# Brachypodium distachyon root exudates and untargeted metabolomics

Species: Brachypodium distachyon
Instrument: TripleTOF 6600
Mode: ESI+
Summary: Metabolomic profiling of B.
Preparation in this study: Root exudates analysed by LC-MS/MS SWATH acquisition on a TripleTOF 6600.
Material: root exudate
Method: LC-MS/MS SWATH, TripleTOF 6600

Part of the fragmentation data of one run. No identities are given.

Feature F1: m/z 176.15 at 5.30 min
72.081; 100.0
55.054; 23.4
91.053; 12.9
101.003; 8.8
118.084; 8.3
119.047; 5.6
129.099; 5.4
73.084; 4.9
57.058; 3.1
70.064; 2.2

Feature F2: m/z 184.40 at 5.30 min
91.054; 100.0
136.075; 51.4
119.048; 48.7
123.043; 43.3
95.048; 26.5
77.038; 21.5
107.048; 13.6
65.038; 9.1
147.042; 7.8
92.056; 6.5
120.051; 4.6
137.077; 4.6
118.064; 3.8
124.045; 3.2
165.053; 3.2
84.080; 2.3
174.005; 2.1

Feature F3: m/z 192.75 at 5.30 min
100.074; 100.0
72.080; 78.4
150.064; 69.8
70.065; 43.8
149.056; 35.7
121.061; 34.7
55.054; 32.5
114.091; 27.6
84.080; 16.8
56.050; 15.2
86.096; 14.5
152.035; 13.7
175.116; 13.5
118.085; 9.1
57.057; 8.2
189.979; 7.4
108.009; 7.2
120.055; 7.2
135.041; 6.1
128.106; 6.1
86.059; 5.7
69.068; 5.3
130.096; 4.9
87.066; 4.5
116.069; 4.2
158.089; 4.1
151.065; 3.8
60.054; 3.6

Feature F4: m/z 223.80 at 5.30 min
103.005; 100.0
146.995; 55.4
74.060; 31.0
100.075; 24.5
86.096; 18.1
105.002; 16.5
56.049; 16.1
72.080; 14.8
104.006; 12.9
70.065; 10.4
148.991; 10.1
83.060; 9.3
87.982; 8.6
84.044; 8.3
147.996; 8.2
100.989; 7.1
164.055; 6.3
209.125; 5.0
79.021; 4.9
57.034; 4.8
136.060; 3.6
116.069; 3.6
125.069; 3.6
101.995; 3.3
55.054; 3.2
118.084; 3.1
84.079; 2.6
122.027; 2.4

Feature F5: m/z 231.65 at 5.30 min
86.096; 100.0
152.069; 28.8
100.075; 20.3
127.085; 14.5
72.080; 14.1
110.022; 11.8
99.091; 6.9
83.059; 6.9
69.070; 6.4
198.073; 5.6
98.022; 5.4
120.064; 5.1
74.060; 5.0
84.044; 4.9
55.054; 4.8
87.099; 4.4
173.090; 4.3
56.049; 4.3
85.039; 3.5
87.055; 3.2
70.028; 2.9
82.064; 2.6
70.064; 2.4
102.053; 2.2
118.086; 2.1
153.072; 2.0

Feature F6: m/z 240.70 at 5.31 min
100.075; 100.0
72.081; 32.6
84.044; 19.8
163.984; 18.2
129.101; 18.0
183.111; 15.9
148.961; 14.1
86.096; 13.9
228.133; 13.6
70.065; 11.0
83.060; 10.6
84.959; 9.9
182.127; 6.6
56.049; 6.2
162.972; 6.1
116.069; 5.6
101.077; 5.2
118.085; 5.1
55.054; 3.6
138.089; 3.2
165.982; 2.9
164.984; 2.6
183.144; 2.6
150.959; 2.5
229.118; 2.2
117.020; 2.1
149.961; 2.1

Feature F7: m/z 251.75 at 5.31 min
86.096; 100.0
72.081; 93.1
129.101; 47.7
84.044; 47.5
183.111; 34.8
228.131; 25.6
83.060; 24.5
118.085; 20.1
69.070; 15.3
182.127; 12.2
55.054; 8.6
56.050; 7.8
138.090; 7.7
229.124; 6.4
100.075; 6.2
196.062; 5.3
87.099; 5.0
124.039; 4.0
184.114; 4.0
73.084; 4.0
130.104; 3.6
70.066; 3.6
155.117; 3.4
101.071; 3.4
218.030; 3.0
166.119; 2.7
174.005; 2.5
170.915; 2.4

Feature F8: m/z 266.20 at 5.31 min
130.048; 100.0
136.072; 87.3
86.096; 64.0
147.074; 61.4
70.065; 47.7
84.044; 38.9
127.085; 35.8
123.043; 26.6
165.053; 25.3
119.047; 24.3
72.080; 22.9
91.054; 14.1
100.075; 10.6
143.115; 9.8
112.048; 9.3
180.980; 8.8
117.020; 8.3
155.078; 8.1
137.076; 7.8
101.949; 7.4
201.120; 7.2
116.069; 6.9
182.078; 6.4
147.045; 6.2
95.049; 6.0
131.052; 5.6
179.960; 4.3
101.071; 4.2

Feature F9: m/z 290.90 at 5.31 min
70.065; 100.0
86.096; 98.9
72.080; 88.5
288.199; 74.3
152.055; 70.5
116.069; 68.6
136.073; 55.3
175.116; 52.1
218.035; 45.3
100.075; 34.4
173.127; 34.4
271.172; 27.8
143.115; 23.4
129.101; 21.7
166.051; 20.7
196.062; 20.3
158.086; 19.8
159.075; 19.5
112.049; 19.3
118.999; 18.9
136.965; 17.2
135.027; 16.6
112.085; 14.4
84.079; 14.3
128.068; 13.6
130.048; 13.4
179.001; 13.2
84.044; 13.1

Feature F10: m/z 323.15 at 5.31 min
196.062; 100.0
86.096; 26.3
116.069; 18.9
136.066; 13.9
121.064; 13.4
70.064; 10.2
72.080; 8.2
100.075; 7.9
197.066; 7.4
130.048; 7.4
232.083; 7.1
84.044; 6.2
173.090; 5.6
198.058; 5.5
129.100; 5.5
227.100; 5.4
179.961; 4.9
152.944; 4.9
102.054; 4.7
163.983; 4.7
183.111; 4.6
132.100; 4.1
128.069; 3.8
173.124; 3.8
186.083; 3.7
147.075; 3.4
171.030; 3.3
110.068; 3.3

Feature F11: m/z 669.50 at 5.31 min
196.062; 100.0
200.136; 47.8
360.182; 33.3
86.096; 30.9
234.015; 30.6
228.131; 27.2
218.040; 26.6
260.158; 23.4
116.069; 22.3
187.105; 16.5
129.100; 16.4
247.126; 16.4
147.075; 16.1
478.206; 14.3
413.087; 14.2
183.110; 14.1
387.264; 13.7
201.125; 13.5
229.121; 13.5
398.139; 13.2
136.070; 11.7
233.144; 11.7
375.226; 11.3
270.140; 11.2
442.180; 11.2
382.164; 11.1
246.140; 10.8
197.065; 10.3

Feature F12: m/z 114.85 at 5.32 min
77.038; 100.0
91.054; 26.1
51.023; 25.8
103.053; 20.7
62.990; 13.1
81.991; 13.0
65.038; 8.3
78.042; 6.5
93.069; 5.8
73.974; 5.6
74.982; 5.3
50.015; 5.1
102.968; 4.3
84.958; 4.0
82.992; 3.8
101.997; 3.2
94.039; 2.5
70.064; 2.5
55.054; 2.3
102.046; 2.1
